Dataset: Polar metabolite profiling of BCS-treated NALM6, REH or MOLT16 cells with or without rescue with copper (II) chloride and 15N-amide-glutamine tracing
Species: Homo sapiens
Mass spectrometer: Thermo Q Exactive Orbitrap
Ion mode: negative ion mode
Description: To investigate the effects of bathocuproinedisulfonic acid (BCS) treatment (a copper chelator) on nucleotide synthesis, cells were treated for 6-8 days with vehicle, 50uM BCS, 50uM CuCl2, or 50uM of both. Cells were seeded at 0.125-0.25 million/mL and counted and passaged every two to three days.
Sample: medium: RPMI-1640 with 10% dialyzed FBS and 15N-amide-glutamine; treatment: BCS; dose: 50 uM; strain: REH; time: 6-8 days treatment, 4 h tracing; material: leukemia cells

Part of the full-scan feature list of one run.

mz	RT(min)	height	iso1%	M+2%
184.962	3.77	7.5e7	-	-
228.952	3.77	1.4e7	-	-
186.958	3.77	7.2e6	-	-
136.006	3.77	2.7e6	-	-
110.993	3.79	2.9e7	-	-
126.970	3.79	1.7e7	7	-
124.996	3.79	7.8e6	9	-
153.994	3.79	5.8e6	-	-
121.001	3.79	5.5e6	-	-
123.058	3.79	3.7e6	-	-
167.006	3.84	7.3e6	-	-
106.042	3.86	4.0e6	-	-
382.948	3.91	4.2e6	-	-
110.993	3.91	3.9e7	-	-
123.017	3.91	3.0e6	-	-
153.994	3.96	9.2e6	-	-
126.970	3.98	1.4e7	-	-
185.966	4.01	5.2e6	-	-
110.993	4.03	4.4e7	-	-
138.021	4.03	1.9e7	-	-
87.885	4.08	9.4e6	-	-
794.937	4.08	4.2e6	-	-
153.994	4.10	1.0e7	-	-
106.997	4.10	3.4e6	-	-
140.983	4.18	1.4e7	-	-
124.996	4.20	1.2e7	-	-
229.960	4.20	7.9e6	-	-
226.009	4.20	4.9e6	-	-
395.175	4.22	3.4e6	-	-
790.939	4.23	3.1e8	36	21
110.993	4.23	6.2e7	-	-
822.912	4.23	1.0e7	30	-
124.000	4.23	6.8e6	-	-
164.019	4.23	4.8e6	-	-
277.944	4.23	3.4e6	-	-
138.970	4.23	3.1e6	-	-
307.004	4.23	2.7e6	-	-
153.994	4.25	1.2e7	-	-
257.868	4.27	3.2e6	-	-
257.956	4.27	2.7e6	-	-
164.990	4.30	6.0e6	-	-
335.017	4.30	4.5e6	-	-
138.992	4.32	4.4e6	-	-
790.939	4.35	3.8e8	35	24
110.993	4.35	6.1e7	-	-
822.911	4.35	9.2e6	-	-
124.000	4.35	6.2e6	-	-
106.997	4.35	5.7e6	-	-
94.996	4.35	3.4e6	-	-
258.092	4.37	6.6e6	-	-
201.022	4.37	3.5e6	-	-
257.956	4.39	2.6e6	-	-
382.966	4.42	4.4e6	-	-
82.996	4.42	3.3e6	-	-
226.010	4.44	5.6e6	21	-
353.975	4.44	2.7e6	-	-
154.986	4.47	1.1e7	-	-
822.912	4.47	4.0e6	-	-
154.997	4.47	3.3e6	-	-
110.993	4.49	6.6e7	-	-
124.996	4.49	1.3e7	-	-
153.994	4.49	1.2e7	-	-
258.000	4.49	8.8e6	-	-
124.000	4.52	7.7e6	-	-
107.993	4.54	9.2e6	-	-
258.089	4.54	6.0e6	17	-
106.997	4.54	4.7e6	-	-
175.487	4.54	3.7e6	-	-
256.974	4.56	6.1e6	-	-
123.988	4.56	4.4e6	-	-
207.983	4.56	3.2e6	-	-
258.096	4.64	3.5e6	-	-
258.008	4.64	3.2e6	-	-
258.025	4.64	2.7e6	-	-
395.008	4.66	2.7e6	-	-
110.993	4.68	6.6e7	-	-
258.089	4.68	6.5e6	10	-
175.983	4.68	3.8e6	-	-
395.169	4.68	2.8e6	-	-
301.012	4.71	7.9e6	-	-
106.997	4.71	5.6e6	-	-
94.996	4.71	4.7e6	-	-
307.004	4.71	3.4e6	-	-
154.998	4.71	3.2e6	-	-
793.939	4.73	3.1e7	35	-
87.885	4.73	2.0e7	-	-
257.873	4.73	8.4e6	13	-
87.884	4.73	7.0e6	-	-
305.971	4.73	6.7e6	-	-
185.970	4.73	6.4e6	-	-
258.004	4.73	5.1e6	-	-
193.009	4.76	1.5e7	-	-
111.996	4.76	4.8e6	-	-
153.994	4.78	1.1e7	-	-
124.988	4.78	4.2e6	-	-
197.978	4.78	3.7e6	-	-
243.986	4.80	2.8e6	-	-
168.985	4.83	1.2e7	-	-
94.996	4.83	5.2e6	-	-
258.095	4.83	5.2e6	-	-
394.758	4.83	3.8e6	-	-
261.974	4.83	3.2e6	-	-
138.982	4.83	2.7e6	-	-
153.994	4.85	1.0e7	-	-
258.979	4.87	1.0e7	-	-
135.988	4.88	9.1e6	-	-
395.176	4.88	4.4e6	-	-
138.992	4.88	4.3e6	-	-
257.956	4.88	3.9e6	-	-
258.027	4.88	3.0e6	-	-
257.941	4.88	2.9e6	-	-
154.998	4.88	2.8e6	-	-
155.994	4.90	1.9e7	-	-
257.869	4.90	4.6e6	-	-
258.008	4.90	3.8e6	-	-
258.999	4.90	3.2e6	17	-
175.983	4.90	3.0e6	-	-
278.984	4.93	3.8e6	-	-
234.986	4.95	4.3e6	-	-
259.969	4.95	3.5e6	-	-
258.095	4.97	5.6e6	-	-
258.004	4.97	5.0e6	-	-
82.996	4.97	3.0e6	-	-
321.985	4.99	4.0e6	-	-
140.983	5.00	2.4e7	7	-
257.876	5.00	5.3e6	-	-
205.975	5.00	4.4e6	-	-
110.993	5.02	6.6e7	-	-
124.996	5.02	1.4e7	-	-
258.979	5.02	1.1e7	-	-
350.976	5.05	2.1e8	14	9
394.944	5.05	1.4e7	-	-
394.752	5.05	4.1e6	-	-
395.169	5.05	3.8e6	-	-
394.924	5.05	3.2e6	-	-
790.939	5.07	4.3e8	34	22
309.985	5.07	8.2e6	-	-
257.870	5.07	6.8e6	-	-
106.997	5.07	5.9e6	-	-
260.969	5.07	3.5e6	-	-
175.983	5.07	3.4e6	-	-
257.952	5.07	3.1e6	-	-
215.988	5.07	3.0e6	-	-
200.014	5.07	2.9e6	-	-
176.985	5.07	2.6e6	-	-
213.993	5.09	2.6e7	-	-
153.994	5.09	1.4e7	-	-
94.996	5.09	5.1e6	-	-
395.175	5.09	4.3e6	-	-
212.019	5.09	4.0e6	-	-
135.058	5.09	3.7e6	-	-
189.980	5.09	2.7e6	-	-
172.024	5.12	1.3e7	-	-
258.095	5.12	7.0e6	-	-
261.975	5.12	6.7e6	-	-
177.980	5.12	5.8e6	-	-
235.978	5.12	4.0e6	-	-
274.001	5.12	2.7e6	-	-
205.988	5.14	2.7e7	10	-
216.980	5.14	1.3e7	-	-
204.980	5.14	1.0e7	-	-
212.985	5.14	8.9e6	-	-
188.985	5.14	3.9e6	-	-
277.990	5.14	3.1e6	-	-
353.975	5.14	2.9e6	-	-
201.993	5.17	9.1e6	-	-
257.872	5.17	8.3e6	-	-
171.016	5.17	8.1e6	-	-
261.996	5.17	5.7e6	-	-
258.089	5.17	4.5e6	-	-
232.987	5.17	4.3e6	-	-
175.487	5.19	4.4e6	-	-
178.988	5.19	2.6e6	-	-
122.993	5.22	7.4e7	-	-
275.980	5.22	7.4e7	-	-
110.993	5.22	7.0e7	-	-
232.974	5.22	3.5e7	-	-
231.983	5.22	3.0e7	-	-
207.983	5.22	3.4e6	-	-
154.998	5.22	3.4e6	-	-
200.019	5.24	3.3e7	14	-
153.994	5.24	1.2e7	-	-
203.996	5.24	1.1e7	-	-
256.975	5.24	7.1e6	-	-
139.987	5.24	4.9e6	-	-
205.975	5.24	3.8e6	-	-
275.973	5.26	9.1e6	-	-
232.994	5.26	5.1e6	-	-
197.978	5.26	4.5e6	-	-
257.952	5.26	2.8e6	-	-
261.981	5.31	3.2e7	-	-
174.985	5.31	2.6e7	-	-
215.996	5.31	8.5e6	-	-
198.003	5.31	5.7e6	-	-
140.992	5.31	3.1e6	-	-
175.011	5.34	7.5e6	-	-
110.993	5.36	7.3e7	-	-
196.980	5.36	3.9e7	17	-
260.988	5.36	3.8e7	-	-
153.994	5.36	1.4e7	-	-
